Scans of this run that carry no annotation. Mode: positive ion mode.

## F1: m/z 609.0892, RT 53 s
(214.0362 1000) (367.0335 427) (196.0242 423) (385.0447 406) (171.9856 395)
(238.0381 125) (215.0390 104) (189.9977 98) (368.0362 83) (312.9840 77)
(386.0484 70) (153.9731 66) (609.0889 66) (107.0574 63)

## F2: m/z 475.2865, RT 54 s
(168.0803 1000) (214.0360 818) (339.2179 709) (196.0234 652) (185.1093 601)
(100.0828 581) (136.0510 370) (114.1002 256) (107.0578 239) (109.0723 228)
(171.9853 217) (367.0349 169) (95.0565 152) (340.2199 144)

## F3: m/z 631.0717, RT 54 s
(595.0936 1000) (597.0918 396) (596.0967 275) (466.1028 245) (468.1004 78)
(598.0937 71) (631.0703 64) (467.1058 59) (394.0424 30) (523.0365 25)
(214.0371 24) (278.0344 22) (551.1046 20)

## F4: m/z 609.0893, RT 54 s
(214.0360 1000) (367.0334 453) (196.0242 409) (171.9855 389) (385.0450 378)
(238.0379 124) (215.0394 100) (189.9979 94) (153.9735 80) (368.0359 79)
(312.9849 74) (386.0468 74) (107.0577 71) (609.0898 69)

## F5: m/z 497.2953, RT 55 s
(497.2950 1000) (361.2013 231) (343.1902 128) (495.2797 51) (362.2048 43)
(344.1942 27) (359.1836 12) (100.0822 11) (314.2303 9) (342.1560 8)
(341.1714 8) (194.0468 7) (363.2060 6) (345.1917 5)

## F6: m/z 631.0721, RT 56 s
(595.0941 1000) (597.0923 415) (596.0967 300) (466.1032 298) (468.1003 95)
(598.0942 77) (631.0715 64) (467.1055 60) (394.0436 42) (214.0359 34)
(278.0345 24) (407.0284 22) (523.0347 21) (551.0997 20)

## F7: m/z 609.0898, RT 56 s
(214.0363 1000) (385.0447 386) (367.0335 383) (196.0241 381) (171.9851 347)
(238.0378 112) (215.0392 98) (189.9983 93) (153.9723 79) (312.9832 78)
(386.0472 74) (368.0366 61) (609.0911 61) (107.0566 60)

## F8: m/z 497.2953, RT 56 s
(497.2955 1000) (361.2014 187) (343.1907 138) (495.2787 47) (362.2046 40)
(344.1938 32) (359.1875 11) (100.0829 7) (342.1596 6) (147.0560 5)

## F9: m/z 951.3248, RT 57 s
(100.0829 1000) (949.3284 408) (951.3261 347) (913.3531 344) (915.3484 235)
(914.3553 156) (144.0776 88) (916.3497 85) (101.0863 68) (917.3396 42)
(214.0365 36) (114.1007 32) (196.0242 29) (841.2964 28)

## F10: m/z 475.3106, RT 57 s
(168.0805 1000) (100.0830 774) (214.0364 672) (185.1089 617) (196.0245 543)
(339.2193 537) (136.0510 501) (321.2070 356) (107.0576 252) (171.9852 174)
(109.0738 122) (340.2211 115) (169.0838 114) (367.0334 101)

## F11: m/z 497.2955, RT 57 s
(497.2954 1000) (361.2028 194) (343.1904 139) (495.2803 58) (362.2052 49)
(344.1954 26) (359.1855 10) (341.1742 9) (345.1719 7) (194.0446 6)
(100.0830 6)

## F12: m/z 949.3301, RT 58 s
(100.0831 1000) (913.3531 381) (949.3293 381) (915.3535 202) (914.3573 179)
(916.3510 67) (101.0868 55) (214.0357 28) (144.0776 28) (917.3428 24)
(196.0253 23) (85.0576 22) (591.0753 21) (841.2910 21)

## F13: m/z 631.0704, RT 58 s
(595.0937 1000) (597.0920 413) (596.0989 295) (466.1031 271) (342.1805 164)
(100.0832 118) (156.1156 81) (468.1005 80) (598.0906 66) (631.0738 60)
(100.9957 59) (215.0739 46) (467.1084 38) (314.1901 35)

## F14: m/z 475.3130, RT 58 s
(100.0827 1000) (214.0356 832) (168.0808 713) (196.0250 611) (136.0512 444)
(185.1087 443) (339.2195 296) (321.2081 235) (171.9866 228) (107.0578 219)
(153.0793 153) (367.0344 148) (247.0975 132) (109.0733 104)

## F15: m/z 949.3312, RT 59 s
(100.0829 1000) (913.3537 354) (949.3339 271) (915.3512 169) (914.3577 160)
(101.0862 70) (916.3528 63) (214.0369 37) (917.3489 23) (85.0579 22)
(591.0721 20) (267.1919 20)

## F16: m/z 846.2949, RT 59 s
(846.2956 1000) (786.2733 517) (787.2755 266) (406.1241 137) (788.2740 103)
(742.2883 46) (577.1265 26) (403.1251 25) (407.1289 23) (714.2171 19)
(744.2975 19) (789.2847 17) (802.3012 16) (715.2111 16)

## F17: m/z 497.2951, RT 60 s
(497.2952 1000) (495.2768 262) (344.1940 184) (343.1890 182) (361.1998 166)
(494.2665 111) (345.2031 109) (342.1576 95) (105.0410 67) (341.1795 65)
(360.1680 52) (362.2057 46) (346.2026 25) (207.1016 25)

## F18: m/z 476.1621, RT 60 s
(100.0829 1000) (214.0360 560) (196.0244 505) (367.0335 223) (168.0806 154)
(171.9846 147) (321.2065 130) (185.1097 122) (247.0977 101) (121.0746 86)
(363.1409 69) (339.2199 68) (136.0530 62) (474.3658 62)

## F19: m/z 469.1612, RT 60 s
(100.0826 1000) (196.0235 649) (168.0812 576) (214.0367 573) (321.2083 505)
(136.0507 320) (174.0008 296) (185.1091 278) (319.1910 159) (107.0576 121)
(467.3048 114) (362.0690 111) (143.0394 104) (367.0309 100)

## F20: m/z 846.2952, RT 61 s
(846.2944 1000) (786.2740 567) (787.2779 264) (406.1221 156) (788.2773 140)
(437.1862 87) (742.2863 33) (577.1290 32) (438.1924 29) (789.2703 26)
(403.1234 26) (140.0818 23) (407.1314 22) (743.2867 20)

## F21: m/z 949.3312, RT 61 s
(100.0829 1000) (913.3540 555) (949.3296 371) (915.3521 273) (914.3595 223)
(916.3522 83) (101.0863 76) (367.0393 36) (917.3457 33) (196.0225 31)
(605.0944 25) (841.2899 25) (327.2170 22) (569.1161 21)

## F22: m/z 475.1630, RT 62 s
(100.0822 1000) (214.0365 753) (168.0807 521) (196.0240 510) (136.0512 311)
(171.9860 286) (185.1085 251) (367.0377 227) (322.2101 202) (186.1127 196)
(169.0839 170) (321.2079 148) (166.0650 146) (121.0756 135)

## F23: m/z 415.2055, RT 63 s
(119.0591 1000) (135.0551 193) (120.0619 129) (107.0563 129) (91.0237 86)
(117.0430 57) (105.0417 48) (133.0400 38) (415.2008 28) (413.3458 24)
(157.0774 23) (108.0594 21) (171.9865 21) (413.1853 20)

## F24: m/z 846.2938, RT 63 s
(846.2962 1000) (786.2745 662) (437.1910 521) (787.2736 289) (788.2722 159)
(438.1951 136) (406.1282 108) (789.2849 54) (748.1800 44) (381.1931 41)
(407.1323 38) (844.1776 36) (429.2198 35) (622.0212 31)

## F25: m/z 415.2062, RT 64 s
(119.0588 1000) (135.0562 206) (120.0630 123) (107.0578 111) (91.0236 84)
(415.2035 42) (413.2268 41) (378.2353 37) (380.2533 36) (105.0408 35)
(155.0629 33) (157.0799 28) (133.0398 27) (413.1978 27)

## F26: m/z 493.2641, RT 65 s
(343.1907 1000) (493.2625 242) (344.1942 174) (341.1737 84) (357.1689 39)
(342.1739 22)

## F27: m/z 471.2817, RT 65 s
(168.0809 1000) (136.0506 454) (185.1094 379) (321.2089 238) (100.0832 229)
(169.0830 135) (214.0358 97) (196.0226 84) (225.0757 81) (197.0775 79)
(107.0582 70) (151.0518 68) (153.0793 67) (335.1907 63)

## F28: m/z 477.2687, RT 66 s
(477.2681 1000) (343.1907 101) (168.0820 39) (344.1924 32) (475.2524 28)
(185.1079 20) (327.1556 17) (136.0527 13) (323.2197 13) (214.0334 8)
(100.0825 7) (196.0230 7) (169.0819 7) (437.2428 7)

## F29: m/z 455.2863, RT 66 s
(168.0806 1000) (136.0509 274) (185.1084 240) (321.2069 208) (169.0836 123)
(91.0236 81) (79.0223 80) (135.0551 71) (153.0788 62) (95.0199 53)
(107.0574 48) (105.0411 46) (186.1133 40) (137.0567 39)

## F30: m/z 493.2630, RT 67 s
(493.2630 1000) (343.1897 837) (357.1718 246) (196.0249 171) (168.0790 105)
(214.0372 95) (369.1696 88) (491.2631 84) (344.1922 77) (317.1468 64)
(345.2055 57) (79.0224 50) (207.0937 46) (362.1508 43)

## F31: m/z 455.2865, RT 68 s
(168.0809 1000) (136.0513 250) (185.1091 211) (79.0221 182) (321.2076 170)
(169.0842 128) (322.2111 65) (135.0550 65) (95.0197 64) (91.0241 57)
(153.0804 49) (105.0414 42) (137.0554 39) (107.0561 37)

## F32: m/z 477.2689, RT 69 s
(477.2678 1000) (343.1901 113) (475.2527 35) (344.1910 33) (327.1598 17)
(185.1093 15) (168.0800 14) (136.0509 12) (437.2354 12) (323.2234 11)
(341.1760 7) (328.1605 6) (342.1795 6)

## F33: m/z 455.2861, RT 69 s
(168.0809 1000) (136.0517 250) (321.2074 201) (185.1092 170) (79.0218 133)
(169.0835 87) (91.0244 75) (95.0189 67) (153.0795 54) (107.0581 51)
(135.0571 44) (105.0429 44) (322.2105 44) (150.0695 24)

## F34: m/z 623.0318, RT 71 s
(623.0315 1000) (540.0043 822) (477.9856 327) (558.0156 281) (475.9900 201)
(393.9641 200) (455.9843 156) (413.9711 123) (331.9446 108) (415.9666 105)
(541.0062 99) (351.9524 71) (289.9307 63) (457.9798 52)

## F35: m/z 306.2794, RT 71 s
(306.2795 1000) (224.1961 134) (125.0813 117) (142.1098 57) (225.2005 24)
(83.0538 21) (100.0825 18) (207.1687 9) (126.0843 9) (179.9734 9)
(207.9713 7) (143.1150 6)

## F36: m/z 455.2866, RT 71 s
(168.0806 1000) (136.0514 311) (185.1089 255) (321.2070 211) (79.0216 134)
(91.0237 102) (169.0858 87) (107.0575 86) (135.0584 72) (95.0193 68)
(105.0399 68) (322.2052 52) (117.0434 40) (186.1098 31)

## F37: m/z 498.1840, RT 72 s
(214.0362 1000) (196.0239 875) (100.0830 707) (215.0388 103) (178.0121 92)
(361.2027 84) (197.0255 83) (216.0331 57) (105.0408 52) (101.0882 50)
(159.9857 49) (141.9682 45) (107.0569 42) (496.2731 42)

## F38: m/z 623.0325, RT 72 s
(623.0315 1000) (540.0039 898) (477.9856 350) (558.0159 278) (475.9900 209)
(393.9637 208) (455.9828 174) (413.9712 134) (415.9677 123) (331.9448 112)
(541.0054 93) (351.9518 81) (289.9318 68) (457.9777 53)

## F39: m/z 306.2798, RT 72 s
(306.2794 1000) (224.1955 126) (125.0813 99) (142.1104 48) (225.1993 19)
(207.1673 14) (100.0833 14) (83.0538 12) (207.9702 7) (126.0841 6)
(179.9749 6)

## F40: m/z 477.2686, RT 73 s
(477.2680 1000) (168.0817 207) (185.1086 167) (343.1897 100) (136.0506 100)
(323.2234 67) (321.2068 62) (475.2559 47) (153.0810 38) (186.1110 37)
(196.0259 32) (121.0369 30) (105.0427 27) (107.0571 27)

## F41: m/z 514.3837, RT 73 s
(100.0831 1000) (214.1630 839) (156.1160 825) (242.1611 771) (228.1412 321)
(200.1458 243) (215.1656 123) (243.1630 100) (157.1206 65) (101.0850 61)
(477.2305 46) (321.2095 45) (86.0659 41) (105.0402 40)

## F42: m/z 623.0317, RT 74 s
(623.0312 1000) (540.0037 846) (477.9850 311) (558.0150 278) (475.9898 187)
(393.9639 182) (455.9829 149) (413.9717 112) (415.9660 99) (331.9439 99)
(541.0074 88) (351.9523 79) (457.9772 60) (289.9309 52)

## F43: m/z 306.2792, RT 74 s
(306.2792 1000) (224.1960 114) (125.0809 103) (142.1104 62) (225.1980 21)
(168.0796 19) (100.0826 16) (136.0513 16) (83.0542 13) (207.1673 11)
(179.9738 10) (126.0857 10) (207.9707 5)

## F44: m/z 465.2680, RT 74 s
(465.2679 1000) (343.1901 189) (329.1743 109) (344.1930 34) (330.1766 21)
(463.2542 9) (426.2323 6)

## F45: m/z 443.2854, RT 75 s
(168.0808 1000) (136.0511 532) (185.1087 468) (321.2071 241) (307.1904 224)
(153.0797 112) (169.0841 97) (186.1125 66) (322.2108 53) (137.0549 45)
(308.1928 45) (108.0527 25) (289.1783 23)

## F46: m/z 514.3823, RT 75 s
(100.0828 1000) (214.1625 951) (242.1600 689) (156.1156 497) (200.1465 318)
(228.1442 255) (243.1665 127) (215.1647 102) (86.0653 85) (157.1196 76)
(201.1496 72) (101.0861 63) (142.1000 50) (105.0417 43)

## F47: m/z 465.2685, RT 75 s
(465.2683 1000) (343.1903 173) (329.1739 126) (344.1929 42) (330.1772 29)
(463.2549 14) (331.1788 5)

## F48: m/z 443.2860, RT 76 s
(168.0808 1000) (136.0512 562) (185.1088 496) (307.1913 221) (321.2075 207)
(153.0796 123) (169.0840 102) (137.0547 59) (186.1121 58) (308.1926 46)
(322.2104 41) (108.0519 20) (289.1788 20)

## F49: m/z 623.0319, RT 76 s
(623.0314 1000) (540.0040 818) (477.9857 310) (558.0150 252) (393.9636 185)
(475.9899 175) (455.9830 147) (415.9663 104) (413.9709 103) (331.9435 86)
(541.0067 84) (351.9515 63) (289.9319 49) (457.9802 48)

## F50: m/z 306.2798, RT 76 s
(306.2792 1000) (224.1957 138) (125.0816 109) (142.1098 51) (168.0796 39)
(136.0515 25) (100.0837 22) (225.1992 19) (83.0546 14) (126.0849 8)
(207.1687 8) (95.0553 6) (143.1121 5)

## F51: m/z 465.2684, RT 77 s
(465.2684 1000) (343.1898 170) (329.1738 131) (344.1931 35) (330.1770 22)
(463.2538 13) (462.3076 6)

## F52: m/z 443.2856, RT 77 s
(168.0808 1000) (136.0511 604) (185.1093 483) (307.1902 244) (321.2065 223)
(153.0797 147) (169.0837 119) (186.1118 68) (322.2109 55) (137.0546 51)
(308.1935 51) (95.0557 21) (289.1793 21) (108.0525 20)

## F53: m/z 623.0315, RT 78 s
(623.0321 1000) (540.0039 798) (477.9854 304) (558.0153 247) (475.9893 172)
(393.9639 158) (455.9841 139) (415.9664 98) (413.9719 97) (541.0074 86)
(331.9446 77) (351.9523 67) (457.9785 51) (289.9313 45)

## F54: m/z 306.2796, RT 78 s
(306.2798 1000) (224.1961 150) (125.0816 108) (168.0811 72) (142.1103 65)
(136.0516 35) (225.1992 21) (83.0551 15) (207.1663 13) (100.0825 12)
(153.0794 12) (81.0385 8) (133.0771 8) (108.0528 6)

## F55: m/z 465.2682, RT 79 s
(465.2679 1000) (343.1907 182) (329.1740 128) (344.1931 39) (330.1776 23)
(463.2534 12) (341.1738 5)

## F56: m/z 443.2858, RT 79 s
(168.0809 1000) (136.0510 535) (185.1089 474) (307.1908 241) (321.2065 177)
(153.0794 125) (169.0837 109) (186.1125 56) (322.2097 52) (137.0544 49)
(308.1927 45) (289.1778 20)

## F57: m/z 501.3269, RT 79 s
(501.3269 1000) (363.2179 143) (345.2057 123) (499.3140 61) (364.2220 34)
(105.0400 23) (346.2094 19) (361.2063 17) (257.0608 13) (161.0714 13)
(325.1301 13) (214.0343 12) (381.1974 11) (499.2177 11)

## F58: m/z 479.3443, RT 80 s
(168.0807 1000) (323.2222 642) (185.1088 606) (136.0512 599) (341.2326 248)
(324.2255 129) (153.0785 122) (169.0849 112) (342.2380 68) (477.2719 58)
(105.0428 54) (325.2303 50) (137.0519 48) (111.0895 46)

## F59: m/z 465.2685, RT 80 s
(465.2679 1000) (329.1740 148) (343.1905 140) (344.1902 32) (330.1761 31)
(462.3086 15) (463.2525 14) (341.1720 8) (426.2351 6) (345.1988 5)

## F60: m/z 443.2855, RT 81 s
(168.0808 1000) (136.0511 621) (185.1090 499) (307.1902 239) (321.2071 143)
(169.0839 116) (153.0796 111) (186.1137 63) (137.0547 62) (322.2102 44)
(308.1940 41) (109.0737 28) (108.0534 27) (289.1789 25)

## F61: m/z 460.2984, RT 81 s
(460.2988 1000) (329.1738 78) (343.1908 73) (191.0131 37) (168.0822 30)
(105.0420 28) (185.1087 24) (426.2336 19) (136.0537 18) (341.1736 15)
(321.2023 13) (147.0943 12) (428.2770 12) (169.0819 12)

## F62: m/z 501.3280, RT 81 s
(501.3262 1000) (345.2072 195) (499.3152 83) (363.2157 50) (346.2107 37)
(499.2595 30) (315.1797 25) (364.2176 18) (145.0795 17) (343.1933 16)
(347.1870 15) (119.0587 15) (154.9579 15) (309.1963 15)

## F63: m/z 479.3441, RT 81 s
(168.0811 1000) (185.1094 693) (323.2227 562) (136.0509 472) (153.0794 157)
(324.2273 153) (169.0823 142) (137.0545 109) (186.1117 76) (341.2316 63)
(477.2715 60) (331.1916 51) (325.2278 48) (140.0815 46)

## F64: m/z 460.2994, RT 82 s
(460.2995 1000) (191.0130 103) (168.0816 72) (185.1054 48) (343.1909 45)
(317.1498 43) (193.0826 38) (426.2317 37) (329.1711 33) (136.0489 26)
(107.0578 25) (321.2148 24) (457.2580 24) (341.1764 24)

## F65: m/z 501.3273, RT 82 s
(501.3272 1000) (345.2034 203) (499.3120 128) (346.2145 55) (499.2195 45)
(135.0577 43) (363.2159 41) (498.2977 38) (260.1100 29)

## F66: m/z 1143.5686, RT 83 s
(1143.5671 1000) (1115.5756 209) (1116.5834 160) (795.3973 110) (796.3965 92)
(767.3784 87) (1117.5850 81) (949.4579 75) (665.3478 63) (768.3927 50)
(544.2501 48) (573.2710 47) (1047.5079 47) (321.1839 44)

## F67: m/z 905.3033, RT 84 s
(100.0831 1000) (869.3264 333) (905.3033 291) (871.3305 147) (870.3311 113)
(872.3267 61) (101.0869 60) (184.0228 45) (525.0886 30) (327.2184 28)

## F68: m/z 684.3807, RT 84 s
(276.1102 1000) (248.1131 819) (403.2169 559) (164.0850 225) (530.3192 206)
(277.1136 173) (404.2196 162) (249.1157 133) (531.3239 121) (150.0677 113)
(121.0383 52) (128.0817 49) (156.0784 40) (99.0160 33)

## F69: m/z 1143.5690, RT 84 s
(1143.5669 1000) (1115.5699 258) (1116.5752 210) (795.3909 118) (1046.5063 52)
(767.3866 49) (349.1722 48) (665.3411 48) (1117.5875 46) (622.0203 42)

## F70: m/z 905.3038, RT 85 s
(100.0830 1000) (869.3268 261) (905.3033 241) (870.3254 132) (871.3240 111)
(101.0859 59) (184.0209 36) (872.3315 34) (525.0882 24) (171.9858 21)

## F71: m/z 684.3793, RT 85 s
(276.1103 1000) (248.1136 914) (403.2161 631) (530.3199 265) (164.0854 226)
(404.2202 188) (249.1172 170) (277.1147 148) (156.0794 105) (531.3224 86)
(150.0683 73) (446.2938 47) (165.0886 42) (121.0374 41)

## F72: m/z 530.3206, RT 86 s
(248.1130 1000) (164.0851 509) (276.1113 376) (249.1184 186) (403.2152 152)
(277.1144 92) (165.0924 68) (404.2169 60) (156.0816 54) (121.0385 45)
(305.0987 45) (380.1672 45) (527.2706 42)

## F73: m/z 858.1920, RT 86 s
(858.1880 1000) (822.2123 651) (762.1913 636) (824.2103 277) (823.2138 256)
(764.1818 243) (763.1982 233) (798.1750 167) (765.1870 140) (825.2148 99)
(800.1680 84) (424.0947 50) (826.2251 49) (799.1553 44)

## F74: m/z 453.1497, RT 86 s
(100.0833 1000) (184.0238 930) (171.9860 298) (337.0250 237) (166.0116 225)
(355.0356 210) (107.0562 158) (451.2432 125) (135.0578 111) (341.1224 98)
(105.0416 82) (115.0019 78) (153.9739 76) (140.0834 67)

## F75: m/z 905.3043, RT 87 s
(100.0830 1000) (905.3023 270) (869.3248 257) (870.3298 137) (871.3266 119)
(101.0860 80) (184.0243 43) (872.3282 42) (525.0855 30) (873.3293 23)

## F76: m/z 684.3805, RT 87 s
(248.1133 1000) (276.1110 989) (403.2166 563) (530.3185 279) (164.0859 262)
(277.1143 161) (404.2194 139) (249.1163 133) (156.0788 93) (531.3225 82)
(224.1494 57) (446.2970 44) (622.0298 38) (121.0392 36)

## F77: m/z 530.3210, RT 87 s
(248.1134 1000) (164.0855 502) (276.1100 487) (403.2194 161) (277.1090 69)
(165.0906 59) (105.0413 56) (528.3133 50) (249.1169 49) (527.2769 45)

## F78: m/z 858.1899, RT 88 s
(858.1912 1000) (822.2169 723) (762.1881 685) (823.2159 338) (824.2148 307)
(764.1900 272) (763.1932 232) (800.1740 153) (765.1904 126) (798.1690 118)
(825.2123 114) (622.0321 70) (424.0962 67) (458.1376 48)

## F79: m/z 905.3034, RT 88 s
(100.0829 1000) (869.3282 284) (905.3029 251) (870.3297 144) (871.3264 119)
(101.0860 79) (872.3339 46) (561.0657 31) (525.0869 26) (184.0216 23)
(327.2225 22) (811.2932 22)

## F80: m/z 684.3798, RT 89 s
(276.1101 1000) (248.1141 791) (403.2164 637) (164.0858 269) (530.3197 217)
(277.1137 184) (249.1169 170) (404.2186 149) (531.3211 83) (156.0793 72)
(224.1474 45) (165.0874 30) (446.2944 29) (128.0807 23)

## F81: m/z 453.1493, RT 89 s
(100.0829 1000) (184.0232 700) (171.9843 313) (166.0109 253) (337.0233 202)
(107.0576 175) (451.2348 134) (341.1263 108) (355.0356 107) (165.1044 97)
(140.0818 95) (339.0197 77) (147.0899 72) (93.0396 70)

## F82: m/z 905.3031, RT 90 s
(100.0829 1000) (869.3254 304) (905.3054 285) (870.3271 156) (871.3267 118)
(101.0863 84) (872.3306 50) (561.0616 48) (525.0886 35) (184.0256 31)
(563.0630 23) (873.3231 23) (85.0571 21) (171.9861 20)

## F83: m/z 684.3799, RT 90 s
(248.1137 1000) (276.1103 997) (403.2170 650) (164.0847 257) (530.3168 252)
(277.1126 166) (404.2196 165) (249.1166 133) (224.1486 128) (156.0806 87)
(531.3228 86) (128.0824 44) (446.2920 36) (405.2266 29)

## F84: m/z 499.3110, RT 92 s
(499.3108 1000) (361.2035 178) (345.2067 141) (497.2930 51) (362.2057 32)
(346.2087 26) (359.1839 17) (316.2460 15) (363.2121 15) (497.2473 11)
(105.0460 11) (191.1281 10) (309.1630 9) (360.1916 9)

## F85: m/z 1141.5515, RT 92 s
(1141.5554 1000) (1113.5576 327) (1114.5588 234) (765.3721 117) (793.3742 97)
(1115.5649 75) (321.1860 54) (349.1742 50) (696.3127 42) (663.3290 40)
(295.1635 39) (766.3743 37) (794.3765 37) (252.1199 36)

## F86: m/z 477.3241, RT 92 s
(168.0813 1000) (185.1086 828) (343.1897 571) (136.0509 511) (323.2233 495)
(339.2186 434) (153.0798 191) (340.2212 171) (169.0834 116) (344.1906 100)
(186.1125 99) (127.0856 90) (324.2262 86) (137.0533 73)

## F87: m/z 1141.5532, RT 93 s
(1141.5543 1000) (1113.5580 306) (1114.5623 198) (793.3715 100) (765.3768 96)
(1115.5658 78) (1044.5001 57) (349.1787 54) (766.3798 49) (1016.5044 46)
(321.1806 44) (668.3229 44) (696.3146 36) (794.3750 36)

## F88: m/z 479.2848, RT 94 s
(479.2845 1000) (343.1906 218) (168.0808 104) (185.1089 83) (136.0512 59)
(344.1936 48) (323.2231 45) (339.2180 40) (169.0825 15) (477.2702 15)
(153.0790 14) (109.0736 12) (340.2220 10) (324.2253 9)

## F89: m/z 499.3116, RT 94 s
(499.3115 1000) (345.2054 170) (361.2022 118) (497.2945 47) (346.2124 37)
(362.2039 30) (347.2150 10) (344.1928 10) (343.1877 9) (133.0773 6)
(299.1465 5) (321.2141 5)

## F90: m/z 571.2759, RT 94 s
(321.1821 1000) (349.1796 764) (418.2400 446) (172.0914 272) (446.2354 198)
(322.1854 192) (497.2154 179) (350.1824 173) (70.0314 158) (252.1194 136)
(317.1183 131) (224.1228 122) (419.2439 112) (395.1656 110)

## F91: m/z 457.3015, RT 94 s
(168.0808 1000) (185.1089 574) (321.2070 563) (136.0511 508) (322.2107 134)
(153.0795 113) (169.0843 103) (186.1120 57) (137.0547 45) (289.1792 32)
(109.0729 24) (95.0557 23)

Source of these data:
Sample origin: Moorena bouillonii
Mass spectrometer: impact HD
Study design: Crude extracts of field-collected -cultured Moorena bouillonii and related Lyngbya cyanobacteria from many tropical sites were profiled by LC-MS/MS for molecular networking. Samples include QC and analysis blanks; sites include shrimp-associated and non-associated collections.
Latitude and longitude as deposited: 13.44 N, 144.63 E
Shrimp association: shrimp
Material: cyanobacterial biomass
Extract: dichloromethane-methanol (2:1)
Setting: Guam
Data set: Moorena bouillonii extracts
MassIVE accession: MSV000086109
